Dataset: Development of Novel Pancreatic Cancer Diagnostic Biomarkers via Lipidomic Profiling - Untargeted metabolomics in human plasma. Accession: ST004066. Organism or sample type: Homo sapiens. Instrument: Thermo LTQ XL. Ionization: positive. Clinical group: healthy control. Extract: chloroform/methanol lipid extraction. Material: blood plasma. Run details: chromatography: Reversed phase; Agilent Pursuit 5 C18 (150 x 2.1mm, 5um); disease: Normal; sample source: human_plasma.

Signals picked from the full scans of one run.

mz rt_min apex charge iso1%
79.075 1.68 5.8e6 - -
280.162 1.68 1.0e6 - -
345.136 1.70 1.0e6 - -
376.258 1.73 3.2e7 1 23
398.240 1.73 9.0e6 1 23
61.064 1.75 1.5e7 - -
393.285 1.76 1.9e7 1 21
121.122 1.91 5.3e7 - -
205.075 1.91 2.2e6 - -
104.115 1.91 1.7e6 - -
145.017 1.91 1.5e6 - -
83.046 1.91 9.5e5 - -
189.096 2.00 7.9e5 - -
157.083 2.03 8.1e5 - -
135.101 2.04 1.3e6 - -
62.068 2.04 5.9e5 - -
121.122 2.05 5.1e7 - -
199.168 2.15 5.8e5 - -
260.236 2.25 4.0e6 - -
199.168 2.49 1.0e6 - -
302.143 2.71 1.1e6 - -
288.289 2.83 3.3e6 - -
478.320 2.84 3.3e6 1 30
282.174 2.90 1.1e6 - -
185.117 2.91 1.7e6 - -
259.190 2.92 2.2e7 - -
281.171 2.92 8.1e6 - -
276.216 2.92 1.8e6 - -
149.023 2.98 2.5e6 - -
279.158 2.99 2.1e7 1 17
301.140 2.99 9.1e6 1 18
205.085 2.99 4.7e6 - -
205.074 2.99 1.1e6 - -
393.310 3.09 2.2e7 1 26
415.292 3.09 1.4e6 - -
288.289 3.10 3.2e6 - -
290.283 3.14 4.6e6 - -
199.169 3.30 6.4e7 1 13
287.221 3.30 4.6e7 1 17
309.203 3.30 2.5e7 1 16
